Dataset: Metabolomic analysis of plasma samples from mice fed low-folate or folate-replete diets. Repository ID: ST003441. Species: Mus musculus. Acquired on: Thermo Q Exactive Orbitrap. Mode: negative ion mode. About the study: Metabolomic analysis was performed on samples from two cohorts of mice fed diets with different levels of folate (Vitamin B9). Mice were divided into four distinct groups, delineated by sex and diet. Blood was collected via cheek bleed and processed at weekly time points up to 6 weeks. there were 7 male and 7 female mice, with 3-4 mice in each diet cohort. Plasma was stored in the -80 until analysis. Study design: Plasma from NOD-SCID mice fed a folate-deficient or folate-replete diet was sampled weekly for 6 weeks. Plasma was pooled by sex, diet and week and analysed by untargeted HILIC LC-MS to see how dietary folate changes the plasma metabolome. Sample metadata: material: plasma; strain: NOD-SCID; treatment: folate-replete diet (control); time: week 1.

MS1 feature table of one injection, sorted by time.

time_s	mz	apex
408	317.019	6.9e4
408	116.929	5.9e4
408	222.099	5.3e4
408	97.030	4.7e4
408	381.701	4.4e4
408	386.080	4.4e4
408	279.164	4.3e4
409	367.038	3.9e5
409	223.009	3.1e5
409	267.035	2.1e5
409	173.057	2.0e5
409	131.035	1.7e5
409	387.078	1.5e5
409	203.042	1.3e5
409	301.006	1.1e5
409	334.120	8.9e4
409	71.014	8.6e4
409	116.035	8.4e4
409	141.067	6.8e4
409	336.080	6.6e4
409	353.127	6.1e4
409	201.018	4.5e4
409	241.010	4.5e4
409	363.075	4.0e4
409	189.058	3.9e4
409	227.023	3.8e4
410	291.090	4.9e5
410	335.116	4.1e5
410	113.025	3.8e5
410	125.991	2.4e5
410	225.036	1.8e5
410	247.063	1.7e5
410	143.035	1.4e5
410	298.957	1.2e5
410	145.051	1.2e5
410	374.150	1.0e5
410	499.184	9.4e4
410	120.038	9.0e4
410	431.104	9.0e4
410	297.047	8.9e4
410	264.088	7.8e4
410	83.014	7.7e4
410	201.035	7.5e4
410	285.046	7.0e4
410	74.025	6.0e4
410	304.124	5.8e4
410	207.068	5.8e4
410	266.039	5.4e4
410	224.888	4.7e4
412	185.043	4.9e5
412	101.024	4.1e5
412	199.038	2.1e5
412	278.125	1.3e5
412	187.867	1.0e5
412	265.148	9.9e4
412	203.054	8.0e4
412	130.051	7.3e4
412	229.033	6.4e4
412	349.112	6.2e4
412	311.043	5.3e4
412	96.985	4.8e4
412	160.992	4.8e4
412	346.014	4.8e4
412	167.108	4.5e4
412	365.136	3.9e4
412	106.981	3.8e4
413	93.046	4.0e5
413	234.934	1.6e5
413	125.028	1.1e5
413	236.932	1.0e5
413	318.997	9.9e4
413	344.017	9.4e4
413	298.761	9.3e4
413	199.098	8.8e4
413	163.117	8.4e4
413	158.083	5.6e4
413	569.166	5.3e4
413	159.018	5.1e4
413	219.019	4.5e4
413	261.150	3.9e4
413	174.017	3.8e4
414	167.035	1.7e5
414	225.969	8.6e4
414	125.029	7.8e4
414	227.967	6.0e4
414	163.008	5.7e4
414	352.106	3.9e4
415	369.061	4.1e5
415	124.998	6.6e4
415	443.028	5.8e4
415	305.037	5.5e4
415	299.990	5.1e4
415	454.151	4.7e4
415	179.002	4.0e4
416	185.869	1.1e5
416	94.983	6.7e4
416	584.359	3.8e4
417	172.008	2.8e5
417	216.099	2.8e5
417	549.054	7.0e4
417	136.992	6.3e4
417	257.115	5.8e4
417	487.132	5.0e4
419	265.045	3.0e5
419	183.041	8.5e4
419	244.060	8.0e4
419	269.059	4.1e4
420	342.959	4.1e4
421	276.800	7.3e4
421	340.962	4.6e4
421	320.048	4.5e4
421	331.996	3.8e4
422	207.830	3.6e5
422	230.104	2.3e5
422	395.033	1.3e5
422	102.056	8.9e4
423	155.047	1.9e5
423	161.010	1.2e5
423	156.944	8.7e4
423	320.896	4.4e4
424	173.958	2.3e5
424	174.955	1.4e5
424	298.914	8.4e4
424	868.551	8.3e4
424	413.095	7.7e4
426	155.947	1.1e5
426	473.010	4.1e4
426	470.010	4.1e4
427	128.072	1.8e5
427	215.068	8.4e4
427	189.077	7.0e4
427	114.902	5.4e4
427	156.067	4.4e4
427	116.066	4.0e4
428	293.115	4.6e5
428	75.009	2.4e5
428	233.078	9.9e4
428	143.046	9.8e4
428	116.067	8.4e4
428	281.113	6.8e4
428	113.036	4.7e4
429	194.069	6.1e4
430	633.179	1.6e5
430	290.037	1.3e5
430	868.839	1.2e5
430	197.082	9.9e4
430	227.794	9.1e4
430	868.410	6.8e4
430	180.034	6.3e4
430	220.937	5.0e4
430	377.143	4.3e4
432	171.067	2.8e5
432	127.077	1.4e5
432	255.133	1.3e5
432	254.016	1.1e5
432	254.104	7.7e4
432	327.160	6.7e4
432	217.108	6.4e4
432	157.026	5.9e4
432	381.204	5.8e4
432	241.120	4.4e4
433	206.047	1.4e5
433	868.696	1.4e5
433	868.982	9.9e4
433	122.968	6.1e4
433	174.063	5.5e4
433	188.940	5.2e4
433	205.005	4.2e4
434	248.925	4.1e5
434	632.176	3.4e5
434	225.796	3.2e5
434	94.982	6.8e4
434	162.961	5.5e4
434	125.036	5.1e4
434	293.938	4.1e4
435	372.972	1.9e5
435	294.994	1.8e5
435	152.023	1.6e5
435	121.082	8.1e4
435	117.069	7.4e4
435	116.105	6.7e4
435	108.020	6.2e4
435	358.881	6.1e4
435	274.801	5.5e4
435	617.342	4.0e4
435	228.088	3.8e4
436	167.058	2.4e5
436	239.959	1.8e5
436	250.072	1.4e5
436	116.068	1.1e5
436	241.957	9.3e4
436	152.987	7.5e4
436	280.903	6.3e4
436	213.001	5.0e4
436	204.914	4.8e4
436	293.998	4.7e4
436	371.975	4.5e4
436	166.048	3.8e4
437	390.982	7.1e4
437	252.920	6.9e4
437	140.978	3.8e4
439	179.021	5.2e4
439	228.932	3.9e4
440	697.485	4.2e4
441	304.067	7.1e4
441	194.940	6.9e4
441	195.030	5.2e4
442	181.037	1.4e5
442	165.077	1.1e5
442	305.030	6.1e4
442	319.068	4.4e4
443	120.070	5.1e5
445	173.057	4.9e5
445	364.084	5.3e4
446	187.098	2.3e5
446	122.976	1.8e5
446	402.135	1.3e5
446	404.939	1.2e5
446	134.973	4.6e4
447	326.962	2.3e5
447	345.024	2.1e5
447	298.094	7.6e4
447	174.978	6.5e4
447	197.013	4.5e4
447	386.183	4.4e4
447	242.104	4.0e4
448	215.104	6.2e4
448	227.093	6.0e4
448	257.115	5.6e4
448	260.013	4.0e4
449	300.040	2.3e5
449	251.102	1.7e5
449	325.145	7.2e4
449	172.047	7.2e4
449	175.073	5.0e4
450	288.022	1.5e5
450	300.073	9.9e4
450	132.067	5.1e4
450	710.154	3.9e4
452	119.067	5.1e4
452	280.029	5.1e4
453	869.126	8.5e4
453	317.113	5.7e4
453	850.905	4.3e4
455	361.075	4.1e4
456	966.800	1.6e5
456	215.140	5.1e4
456	308.013	5.0e4
458	130.088	4.0e5
458	249.008	2.7e5
458	966.355	1.9e5
458	242.042	1.8e5
458	869.519	8.8e4
458	159.030	5.7e4
458	260.039	5.4e4
458	411.091	4.3e4
458	884.543	3.9e4
459	151.061	1.8e5
459	180.058	1.1e5
459	333.013	7.8e4
459	310.097	5.8e4
459	180.055	4.7e4
459	427.087	4.6e4
459	308.082	3.8e4
460	937.633	5.0e4
460	336.022	5.0e4
460	185.082	4.8e4
460	188.113	4.7e4
460	259.921	4.6e4
461	163.040	3.1e5
461	271.094	1.2e5
461	208.935	8.2e4
461	276.932	7.8e4
461	310.903	6.9e4
461	270.998	6.2e4
461	401.158	5.0e4
461	238.058	4.4e4
461	861.555	3.9e4
461	341.162	3.8e4
462	232.925	4.3e5
462	287.125	3.6e5
462	399.097	3.1e5
462	258.921	2.3e5
462	401.183	2.1e5
462	269.115	1.9e5
462	887.567	1.9e5
462	966.911	1.8e5
462	119.035	1.7e5
462	869.719	1.7e5
462	217.120	1.5e5
462	119.050	1.5e5
462	432.010	1.4e5
462	869.919	1.4e5
462	869.618	1.2e5
462	403.178	1.1e5
462	966.244	1.1e5
462	292.892	1.1e5
462	342.044	1.0e5
462	586.181	9.9e4
462	413.999	9.7e4
462	172.071	7.6e4
462	220.047	7.6e4
462	421.080	7.1e4
462	302.136	6.2e4
462	112.988	5.9e4
462	564.186	5.3e4
462	574.213	5.0e4
462	396.866	5.0e4
462	604.239	4.6e4
463	142.999	4.0e5
463	189.091	3.7e5
463	173.009	3.3e5
463	405.105	2.1e5
463	795.242	2.1e5
463	869.819	1.5e5
463	967.023	1.2e5
463	594.212	1.2e5
463	415.132	1.1e5
463	372.094	9.7e4
463	181.064	8.3e4
463	362.018	8.0e4
463	392.147	7.5e4
463	342.168	6.7e4
463	413.137	5.9e4
463	361.141	5.5e4
463	302.056	5.5e4
463	233.925	5.3e4
463	363.057	4.8e4
463	371.169	4.6e4
463	134.061	4.6e4
465	966.466	2.3e5
465	286.971	2.0e5
465	218.023	1.3e5
465	409.125	1.3e5
465	269.000	1.2e5
465	227.104	6.0e4
465	180.003	5.9e4
465	207.997	5.5e4
465	805.268	5.2e4
465	180.078	5.2e4
465	234.922	4.8e4
465	439.996	4.6e4
465	371.135	4.3e4
465	238.987	4.0e4
465	364.949	4.0e4
466	212.076	2.5e5
466	966.577	2.3e5
466	208.993	2.1e5
466	155.002	8.7e4
466	967.134	7.7e4
466	304.982	7.6e4
466	319.068	5.9e4
466	243.088	5.7e4
466	285.975	5.4e4
466	870.219	4.6e4
466	258.015	4.5e4
466	330.997	4.2e4
467	966.689	1.7e5
467	192.098	3.8e4
467	328.156	3.8e4
468	212.024	4.9e5
468	360.124	2.0e5
468	217.109	7.4e4
468	253.020	5.3e4
469	252.069	5.4e4
469	213.077	4.5e4
470	88.040	4.2e4
472	324.073	2.5e5
472	341.173	1.7e5
473	289.105	1.2e5
473	159.078	7.8e4
473	246.099	6.9e4
473	90.971	5.5e4
473	351.200	5.4e4
473	363.155	5.3e4
473	326.063	4.0e4
473	236.060	3.7e4
474	216.088	1.5e5
474	304.081	5.7e4
474	141.017	5.2e4
475	868.695	5.7e4
476	111.009	2.8e5
476	222.099	2.8e5
476	157.051	9.9e4
476	329.125	5.4e4
476	160.098	5.0e4
476	327.160	4.9e4
476	225.039	4.1e4
476	245.044	3.8e4
478	290.068	4.9e4
479	293.069	1.9e5
479	216.099	1.4e5
479	73.030	1.1e5
479	337.096	9.7e4
479	292.073	5.5e4
479	282.066	4.0e4
480	360.132	3.0e5
480	71.014	2.6e5
480	370.158	1.2e5
480	158.119	7.0e4
